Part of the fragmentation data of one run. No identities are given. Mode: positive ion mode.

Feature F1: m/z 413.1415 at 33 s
97.066:5 140.068:100 219.020:6 413.144:44

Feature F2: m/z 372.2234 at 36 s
81.018:5 102.056:5 103.076:37 116.072:12 136.078:6 138.057:24 139.040:6 161.130:5 165.112:100 166.052:50 166.118:7 229.121:7 253.120:20 302.084:5 346.223:6 372.228:25

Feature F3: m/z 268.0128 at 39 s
88.991:7 116.966:20 130.982:50 147.044:19 148.047:13 155.002:35 157.019:8 158.997:11 168.981:9 173.012:74 175.028:18 182.997:14 186.991:43 191.023:10 196.992:15 201.007:44 204.102:21 205.002:26 205.106:23 219.018:66 226.986:10 237.028:17 244.997:77 246.000:9 248.992:8 250.966:13 263.007:100 264.011:10

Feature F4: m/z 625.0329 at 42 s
96.957:33 190.963:26 197.014:17 208.974:55 215.023:22 219.021:10 222.989:76 226.988:12 234.957:12 241.000:61 245.000:10 248.968:39 252.967:16 263.007:18 266.979:100 267.987:12 282.997:10 284.989:75 349.025:8 360.991:5 365.019:43 379.001:11 393.017:13 411.017:5 418.997:15 437.000:53 438.012:13 455.015:12

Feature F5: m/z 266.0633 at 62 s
84.960:4 89.107:9 98.976:5 145.029:31 147.044:22 166.052:5 177.055:100 178.058:30 179.034:5 204.102:48 205.108:10 237.911:6 266.063:59

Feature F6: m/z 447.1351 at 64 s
130.051:4 140.070:12 146.062:9 188.071:47 192.036:9 205.100:12 217.068:13 249.065:10 261.054:100 262.058:15 279.065:42 280.070:6 329.151:5 402.119:8 430.115:10 447.131:16

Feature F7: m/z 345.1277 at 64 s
89.061:10 102.092:67 123.118:13 130.067:66 132.046:86 136.077:13 144.083:14 185.080:15 232.110:13 259.123:70 260.123:16 261.032:14 261.059:53 284.117:22 302.125:100 315.192:12 327.120:15

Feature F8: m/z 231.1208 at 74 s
84.960:12 86.097:4 97.030:1 113.061:1 132.103:2 147.081:1 156.068:2 158.928:9 164.983:13 166.981:8 168.105:1 173.003:2 173.023:2 174.130:2 176.941:12 186.115:1 186.925:2 188.996:2 192.913:2 194.950:1 204.933:13 208.940:2 208.959:8 222.947:6 231.120:100

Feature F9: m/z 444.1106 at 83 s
140.070:12 163.064:5 171.011:34 180.067:5 196.044:30 197.047:4 208.061:100 209.068:15 212.040:5 219.020:6 237.031:6 251.070:15 269.064:16 273.030:6 282.064:6 369.081:7 399.066:4

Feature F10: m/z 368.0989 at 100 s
119.051:4 123.009:4 141.020:4 147.044:100 148.047:12 159.102:13 169.013:23

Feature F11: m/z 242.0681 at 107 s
86.096:9 98.976:7 116.987:5 138.057:7 153.044:6 158.998:5 165.044:11 166.052:16 168.068:5 170.083:6 177.010:6 181.037:20 194.011:10 196.060:51 197.067:6 197.131:5 208.064:8 209.032:36 220.909:5 224.035:6 224.055:100 225.062:17

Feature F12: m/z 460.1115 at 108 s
85.029:5 86.097:4 125.024:4 140.070:18 164.036:5 192.041:7 198.994:4 224.055:100 225.062:7 269.033:27 287.048:16 298.061:14

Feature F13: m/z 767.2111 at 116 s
185.042:13 231.048:5 248.053:17 380.095:38 381.099:9 396.092:6 410.106:100 411.109:24

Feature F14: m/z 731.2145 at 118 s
150.055:10 166.050:18 178.050:100 179.053:10 194.045:21 196.060:26 212.055:7

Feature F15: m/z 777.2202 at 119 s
110.060:5 123.044:4 137.047:5 138.055:4 153.054:5 166.050:89 167.053:9 181.037:13 194.045:100 195.048:11 196.060:58 197.064:6 212.055:34 224.055:94 225.059:12 242.066:20

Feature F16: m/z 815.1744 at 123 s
84.961:37 185.042:78 240.021:41 252.022:38 254.033:65 255.005:46 258.029:41 262.006:38 270.028:78 272.044:58 273.021:36 280.012:56 282.028:81 284.048:36 288.039:40 292.013:39 294.033:67 300.039:100 310.022:57 312.038:75 324.039:54 342.056:35 417.068:36 435.075:28 447.079:32 459.080:34 515.060:88 533.068:47

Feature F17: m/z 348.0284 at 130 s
151.979:16 162.010:5 164.035:7 169.992:6 181.990:38 200.000:7 209.985:100 210.988:10 212.001:18 212.985:12 221.985:22 225.980:9 227.998:5 230.995:7 237.980:28 239.996:44 240.999:8 243.974:9 250.006:6 255.990:47 256.997:5 265.974:39 266.981:5 268.017:6 283.985:10 285.985:8 307.000:24 325.012:13

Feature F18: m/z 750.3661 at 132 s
98.098:5 155.118:10 229.206:6 251.074:5 265.085:18 266.094:5 450.248:5 464.264:7 493.281:100 494.283:35 495.295:5

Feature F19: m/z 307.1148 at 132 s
76.022:6 81.071:1 84.961:8 85.029:2 85.884:1 102.971:1 121.030:2 124.088:2 131.050:1 145.029:1 157.066:3 159.046:2 162.024:2 177.056:3 179.051:2 181.104:1 181.992:2 185.062:2 203.041:1 203.070:16 209.002:2 209.988:4 224.024:1 250.005:2 267.991:1 268.017:7 286.027:1 307.115:100

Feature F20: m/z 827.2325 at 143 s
83.010:6 95.010:14 96.018:16 97.026:15 113.021:18 114.029:6 125.021:14 127.037:12 128.045:12 141.052:14 157.047:20 158.055:9 168.039:5 169.047:26 185.042:37 186.050:13 218.042:6 230.042:14 231.047:33 246.037:31 260.053:7 266.982:13 277.060:6 379.087:43 380.091:10 409.098:100 410.103:33 440.116:26

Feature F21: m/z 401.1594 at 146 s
86.097:11 110.061:7 127.040:7 140.069:5 166.050:38 167.059:5 167.073:21 177.057:5 194.045:100 195.051:7 201.057:17 217.089:5 232.930:5 315.091:14 330.111:23 383.156:18 384.158:5

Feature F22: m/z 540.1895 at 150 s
93.034:15 106.042:5 121.066:15 125.060:5 140.069:5 149.060:35 153.093:10 177.055:31 181.088:24 209.081:100 210.087:10

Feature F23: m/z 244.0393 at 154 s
179.999:25 197.015:8 198.007:100 199.013:7 216.021:14

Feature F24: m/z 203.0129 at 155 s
84.960:14 118.024:6 127.028:19 139.982:29 141.026:57 150.031:100 159.039:8 162.009:6 198.009:7

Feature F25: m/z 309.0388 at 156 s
84.960:83 102.091:5 102.971:10 107.049:100 107.086:7 119.087:7 123.118:7 137.061:8 143.096:7 147.081:5 161.062:6 162.009:5 175.075:64 177.058:6 187.077:9 202.109:7 203.088:8 221.096:59 225.094:7 231.082:5 240.021:9 249.095:31 261.092:7 262.100:6 268.012:51 269.020:7 281.121:28 286.028:28

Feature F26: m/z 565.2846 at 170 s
331.209:43 332.212:10 403.230:100 404.233:23 565.283:38

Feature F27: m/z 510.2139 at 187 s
121.066:30 140.070:12 145.030:15 175.042:8 175.812:5 177.055:100 178.061:7 192.070:7 201.054:54 312.127:12 378.147:6

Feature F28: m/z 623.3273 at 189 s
177.057:9 210.122:5 338.849:5 389.252:68 390.260:7 461.273:93 462.284:29 551.304:35 552.313:7 623.324:100

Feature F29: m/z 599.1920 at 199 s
95.086:7 105.071:5 133.066:17 156.940:4 161.060:100 162.064:7 181.034:16 193.086:98 194.092:9 210.024:5 348.722:4 402.106:8 403.109:5 461.557:4

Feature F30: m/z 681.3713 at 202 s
154.928:5 262.750:4 376.699:5 447.293:52 448.302:15 471.753:4 519.314:79 520.328:24 609.358:24 610.360:8 672.644:6 679.189:5 681.365:100

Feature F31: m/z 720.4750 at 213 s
99.081:4 101.097:4 115.075:11 117.091:100 118.096:6 175.133:43 176.139:5 233.175:15 447.349:9 541.404:5 542.411:4

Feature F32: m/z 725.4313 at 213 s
205.980:2 314.714:2 367.878:2 477.951:2 563.385:3 725.429:100

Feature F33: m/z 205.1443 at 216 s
87.044:54 113.965:5 116.054:5 141.980:5 147.082:9 166.050:100

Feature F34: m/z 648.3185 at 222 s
76.022:5 86.071:5 93.071:5 109.102:30 119.087:5 137.098:9 140.070:8 151.113:9 162.024:11 168.086:5 173.119:11 179.051:32 231.046:7 233.061:11 268.139:6 285.130:9 291.198:6 307.228:8 308.095:6 348.202:12 366.210:35 367.218:8 469.247:26 501.264:100 502.266:41 573.289:6

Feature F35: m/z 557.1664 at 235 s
90.977:4 109.029:5 145.028:22 169.052:17 177.055:100 178.060:18 517.225:10

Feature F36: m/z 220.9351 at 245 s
90.977:100 91.055:11 119.049:40 135.045:13 163.039:29 163.077:13 176.982:4 178.123:44 200.000:4

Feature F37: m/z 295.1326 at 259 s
84.960:9 158.928:5 176.938:8 183.083:5 204.933:16 211.075:100 212.079:21 214.917:9 222.944:6 232.907:4 232.928:68 250.938:45

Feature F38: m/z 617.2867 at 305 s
81.071:3 93.071:2 95.086:3 105.070:2 107.087:1 109.102:2 121.102:2 130.985:1 184.075:2 314.939:2 395.367:1 617.286:100

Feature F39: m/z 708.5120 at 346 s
134.982:12 327.078:13 383.141:29 384.144:9 439.203:56 440.207:19 495.266:100 496.269:42 497.273:7 551.328:55 552.332:27 553.335:5 597.485:9 607.391:63 608.395:34 609.397:7 663.454:45 664.457:30 665.460:6

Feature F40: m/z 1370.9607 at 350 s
327.077:4 383.141:17 384.144:4 439.203:49 440.207:12 495.266:100 496.269:33 551.328:54 552.332:19 607.391:60 608.395:26 663.454:90 664.458:43 665.460:6 708.511:8

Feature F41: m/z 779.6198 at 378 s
86.096:13 125.000:4 146.982:8 184.073:100 597.487:4 779.616:38

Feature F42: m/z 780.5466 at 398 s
86.097:13 125.001:5 146.982:11 184.073:100 597.487:5 780.546:5

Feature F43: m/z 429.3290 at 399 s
81.070:1 90.977:13 95.086:1 111.022:6 149.098:1 158.964:11 163.102:1 163.114:5 165.091:19 166.096:2 167.073:4 175.114:1 177.092:1 191.109:1 205.125:1 226.951:9 258.842:1 429.331:100

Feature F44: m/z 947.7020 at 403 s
81.071:16 93.071:6 95.087:14 109.102:5 123.118:4 137.061:17 277.182:4 349.199:100 350.203:22 389.233:5 667.456:46 668.459:21 947.694:85

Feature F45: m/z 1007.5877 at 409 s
406.192:11 659.375:9 683.364:19 684.375:9 939.600:100 940.606:58 941.608:17

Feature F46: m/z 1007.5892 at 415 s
323.091:21 521.316:9 659.376:8 683.365:19 684.371:4 939.602:100 940.606:60 941.628:11

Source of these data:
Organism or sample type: Zea mays with Bacillus subtilis
Instrument: Q-Exactive
Preparation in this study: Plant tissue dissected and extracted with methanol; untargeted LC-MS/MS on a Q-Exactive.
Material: corn plant tissue
Treatment: Bacillus subtilis inoculation
Extract: methanol
Project: Corn-Bacillus Interaction V
Accession: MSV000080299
